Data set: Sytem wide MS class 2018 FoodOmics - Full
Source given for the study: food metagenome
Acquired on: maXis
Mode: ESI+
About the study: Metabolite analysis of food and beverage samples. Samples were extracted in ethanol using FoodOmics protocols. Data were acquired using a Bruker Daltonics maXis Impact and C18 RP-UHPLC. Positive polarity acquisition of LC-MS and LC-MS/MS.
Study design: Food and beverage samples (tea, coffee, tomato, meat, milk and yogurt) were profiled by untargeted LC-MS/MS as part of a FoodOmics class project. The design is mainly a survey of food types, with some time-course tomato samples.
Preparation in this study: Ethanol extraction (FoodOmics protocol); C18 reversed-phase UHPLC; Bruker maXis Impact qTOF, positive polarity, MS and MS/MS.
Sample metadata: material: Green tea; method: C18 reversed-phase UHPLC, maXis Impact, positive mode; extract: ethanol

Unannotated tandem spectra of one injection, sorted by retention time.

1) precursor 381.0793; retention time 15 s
mz, Abund
129.1024, 4
158.0801, 8
172.0974, 6
175.1077, 14
190.1065, 100
191.1145, 7
208.1175, 30
381.0809, 15

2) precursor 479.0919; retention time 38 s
mz, Abund
139.0392, 100
140.0418, 10
163.0402, 7
206.9956, 4
217.0015, 5
218.9923, 5
225.0048, 8
231.0171, 5
239.0200, 5
243.0176, 16
261.0259, 11
345.0311, 8
363.0380, 17
381.0499, 11

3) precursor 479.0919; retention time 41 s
mz, Abund
139.0384, 100
140.0396, 9
151.0389, 5
163.0392, 10
181.0497, 5
205.0495, 6
223.0607, 4
225.0065, 10
241.0040, 5
243.0171, 22
247.0598, 4
261.0251, 11
287.0516, 4
289.0706, 4
337.0239, 5
345.0318, 9
363.0400, 17
381.0505, 12
393.0450, 5

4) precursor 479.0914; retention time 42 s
mz, Abund
139.0387, 100
140.0422, 7
153.0167, 5
153.0552, 6
158.0810, 5
163.0400, 7
177.0528, 5
178.9979, 6
206.9974, 5
225.0099, 5
231.0193, 5
233.0351, 5
241.0009, 4
243.0175, 14
247.0573, 7
259.0108, 6
261.0261, 17
275.0502, 8
287.0564, 13
319.0191, 5
321.0603, 6
345.0297, 10
363.0395, 29
364.0421, 6
381.0494, 12
382.0513, 6

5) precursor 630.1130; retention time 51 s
mz, Abund
127.0370, 48
139.0399, 40
151.0401, 23
155.0311, 23
179.0326, 29
180.0400, 12
181.0515, 12
191.0349, 12
233.0435, 13
245.0396, 13
257.0422, 77
258.0457, 19
263.0553, 23
271.0160, 18
275.0532, 46
277.0682, 13
287.0547, 45
297.0407, 29
305.0602, 30
317.0623, 28
327.0485, 62
329.0630, 30
337.0191, 12
345.0629, 21
373.0240, 47
415.0286, 13
425.0876, 56
426.0864, 12
447.0714, 33
463.0326, 27
465.0792, 100
466.0784, 14
481.0435, 49
482.0498, 20
499.0549, 54
546.0876, 15

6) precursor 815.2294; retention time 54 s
mz, Abund
127.0382, 15
139.0384, 12
146.0595, 12
179.0343, 8
188.0701, 100
189.0737, 12
205.0967, 36
206.1003, 5
263.0541, 11
275.0550, 16
287.0532, 18
288.0562, 5
299.0563, 7
305.0652, 25
306.0680, 5
307.0804, 16
317.0649, 12
425.0863, 14
426.0901, 4
443.0975, 24
444.0981, 7
611.1425, 6

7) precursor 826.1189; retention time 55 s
mz, Abund
188.0707, 29
189.0741, 5
205.0969, 12
622.0284, 100
623.0313, 15

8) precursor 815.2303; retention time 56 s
mz, Abund
127.0377, 17
139.0373, 13
146.0592, 13
151.0383, 4
179.0343, 8
188.0700, 100
189.0742, 15
205.0966, 38
206.1018, 5
263.0547, 13
275.0535, 16
287.0541, 26
288.0602, 4
299.0556, 4
305.0650, 23
306.0687, 5
307.0793, 16
317.0646, 14
425.0868, 17
426.0902, 5
443.0979, 25
444.0995, 9
611.1412, 7

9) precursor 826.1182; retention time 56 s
mz, Abund
188.0702, 25
205.0978, 10
622.0282, 100
623.0303, 15

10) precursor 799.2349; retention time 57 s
mz, Abund
123.0410, 5
127.0375, 17
139.0367, 9
146.0622, 14
181.0831, 20
182.0874, 4
183.0988, 15
188.0701, 100
189.0730, 9
205.0971, 30
206.0991, 4
247.0576, 16
248.0635, 5
259.0567, 6
271.0617, 8
275.0554, 12
287.0564, 12
289.0714, 16
290.0720, 5
301.0721, 11
302.0789, 7
307.0808, 4
409.0913, 16
410.0934, 10
425.0876, 10
427.1099, 13
443.1049, 8
595.1431, 7

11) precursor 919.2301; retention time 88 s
mz, Abund
139.0386, 82
140.0412, 6
151.0385, 9
169.0490, 8
181.0491, 12
289.0705, 9
307.0812, 100
308.0841, 18

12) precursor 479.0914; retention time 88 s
mz, Abund
139.0385, 100
140.0438, 8
163.0397, 5
181.0466, 4
206.9948, 4
225.0064, 8
243.0171, 12
255.0167, 6
257.0328, 4
261.0273, 13
319.0103, 5
345.0283, 9
363.0383, 25
364.0468, 7
381.0484, 10
393.0464, 5

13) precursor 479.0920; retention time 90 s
mz, Abund
139.0385, 100
140.0410, 15
181.0497, 4
206.9996, 6
225.0072, 8
243.0144, 9
261.0264, 10
307.0825, 4
319.0135, 5
326.0558, 4
335.0576, 5
345.0295, 7
363.0378, 20
364.0442, 5
381.0483, 10
393.0485, 5

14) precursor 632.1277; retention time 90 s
mz, Abund
139.0383, 100
140.0409, 7
151.0374, 5
181.0498, 10
289.0709, 9
307.0814, 32
308.0890, 5
326.0533, 6
329.0627, 70
330.0661, 8
335.0593, 7
344.0638, 7
345.0259, 5
347.0759, 5
363.0388, 19
381.0505, 12
393.0459, 7
531.0844, 6

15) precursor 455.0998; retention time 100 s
mz, Abund
123.0439, 8
139.0384, 100
140.0403, 9
147.0444, 4
179.0031, 8
197.0116, 7
209.0104, 9
227.0221, 14
236.0321, 6
257.0384, 5
317.0339, 6
329.0348, 10
347.0445, 26
348.0437, 8
365.0544, 17

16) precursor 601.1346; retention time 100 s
mz, Abund
123.0430, 6
139.0384, 100
140.0432, 12
165.0535, 4
227.0207, 5
236.0341, 6
243.0428, 4
245.0320, 5
291.0865, 17
293.0922, 5
310.0588, 9
312.0555, 5
313.0672, 52
314.0750, 5
317.0356, 6
319.0664, 5
329.0331, 10
333.0296, 6
343.0468, 4
347.0447, 27
348.0467, 10
351.0381, 4
359.0434, 4
361.0583, 4
365.0543, 24
366.0607, 7
467.0617, 6
481.0770, 5
483.0605, 5

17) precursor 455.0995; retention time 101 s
mz, Abund
123.0434, 7
139.0387, 100
140.0415, 9
147.0439, 5
178.9997, 4
197.0108, 4
209.0102, 6
213.0076, 4
227.0232, 12
236.0311, 5
245.0326, 6
329.0320, 9
347.0434, 21
348.0452, 7
365.0538, 20

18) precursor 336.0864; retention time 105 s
mz, Abund
98.9775, 7
110.9756, 11
131.0490, 13
139.0390, 100
140.0425, 7
201.0054, 4
219.0185, 10
222.0207, 5
237.0269, 21
240.0314, 5
318.0395, 8

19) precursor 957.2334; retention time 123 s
mz, Abund
127.0392, 6
138.0658, 4
139.0380, 19
151.0380, 16
155.0326, 9
179.0336, 12
195.0867, 100
196.0921, 6
263.0540, 9
275.0526, 11
277.0697, 10
287.0562, 34
288.0565, 6
289.0684, 9
299.0568, 5
305.0649, 54
306.0673, 8
317.0649, 13
407.0734, 7
425.0854, 17
426.0914, 6
443.0947, 17
444.1002, 4
459.0893, 5
595.1108, 7

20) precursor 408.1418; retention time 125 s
mz, Abund
138.0654, 6
144.0366, 14
149.0822, 5
153.0423, 9
166.0450, 20
175.0499, 15
194.0793, 11
195.0566, 7
195.0871, 14
196.0492, 6
201.0724, 5
204.0618, 22
210.0765, 12
217.0696, 52
223.0664, 12
232.0721, 99
235.0791, 11
241.0766, 100
251.0460, 5
255.0408, 5
269.0549, 10
273.0508, 9
287.0649, 12
320.1069, 33

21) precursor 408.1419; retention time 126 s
mz, Abund
138.0649, 5
144.0366, 18
149.0813, 6
153.0417, 12
166.0452, 25
175.0505, 16
194.0805, 10
195.0566, 7
195.0865, 12
196.0485, 7
204.0620, 22
210.0767, 9
217.0697, 59
223.0668, 12
232.0720, 100
233.0727, 4
235.0800, 12
241.0766, 94
251.0449, 4
269.0551, 9
273.0516, 9
287.0658, 14
320.1058, 31

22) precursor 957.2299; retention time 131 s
mz, Abund
127.0384, 9
139.0378, 15
151.0381, 12
155.0333, 11
179.0329, 10
195.0871, 100
196.0906, 8
263.0560, 12
275.0552, 15
277.0700, 8
287.0545, 35
288.0582, 5
289.0679, 5
299.0549, 6
305.0659, 53
306.0686, 10
317.0653, 12
407.0779, 6
425.0861, 20
443.0980, 18
444.0993, 5
595.1087, 6
763.1493, 4

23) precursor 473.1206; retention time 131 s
mz, Abund
84.9612, 48
102.9708, 15
163.0386, 22
195.0809, 12
279.0393, 19
283.0595, 7
297.0518, 100
298.0524, 11
315.0597, 100
316.0639, 13
320.1112, 5

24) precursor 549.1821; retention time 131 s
mz, Abund
138.0657, 5
163.0392, 24
195.0874, 100
196.0898, 10

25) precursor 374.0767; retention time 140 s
mz, Abund
89.0383, 6
117.0345, 6
135.0437, 31
145.0270, 11
163.0393, 100
164.0415, 6
170.9955, 5
185.0121, 6
218.9977, 6
237.0075, 9
255.0190, 12
256.0209, 5
273.0276, 21
345.0349, 5

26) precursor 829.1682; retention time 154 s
mz, Abund
195.0871, 100
196.0890, 12
211.1296, 13

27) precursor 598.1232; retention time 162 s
mz, Abund
123.0429, 29
127.0396, 32
139.0402, 81
151.0385, 34
163.0376, 23
179.0344, 27
245.0456, 20
247.0601, 36
257.0453, 76
258.0468, 18
263.0530, 16
271.0587, 14
275.0539, 74
279.0274, 21
287.0544, 77
289.0687, 28
291.0855, 24
299.0582, 43
301.0710, 17
311.0537, 15
313.0700, 28
317.0666, 16
345.0285, 14
357.0273, 24
363.0353, 25
370.0594, 15
375.0400, 14
409.0916, 100
410.0964, 20
431.0789, 32
449.0856, 83
450.0901, 20
451.0979, 17
465.0520, 29
483.0590, 44
484.0704, 13

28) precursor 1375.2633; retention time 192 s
mz, Abund
139.0386, 100
140.0419, 8
151.0386, 22
153.0179, 8
289.0704, 41
290.0739, 7
307.0809, 9
459.0926, 44
460.0962, 10

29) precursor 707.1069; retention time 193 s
mz, Abund
139.0383, 100
140.0408, 7
151.0367, 7
153.0177, 11
161.0591, 12
163.0372, 6
187.0758, 6
205.0522, 16
205.0882, 6
289.0688, 67
290.0732, 10
327.0219, 6
345.0280, 15
363.0380, 21
364.0450, 4
377.0155, 7
381.0507, 12
383.0283, 6
389.0170, 6
407.0293, 5
479.0207, 4
497.0379, 12
515.0502, 22
533.0562, 8
547.0353, 7
685.0695, 9
686.0643, 6

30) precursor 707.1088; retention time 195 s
mz, Abund
139.0389, 100
140.0424, 9
151.0367, 7
153.0173, 15
163.0382, 12
205.0441, 9
208.9717, 6
226.9905, 5
249.1121, 6
255.0189, 6
289.0701, 59
290.0781, 12
327.0197, 6
345.0254, 24
346.0340, 4
347.0068, 8
363.0398, 24
377.0164, 10
381.0474, 8
389.0188, 11
407.0341, 4
497.0354, 6
515.0499, 15
516.0563, 8
533.0667, 7
547.0382, 5
667.0494, 7
685.0687, 14
686.0771, 7
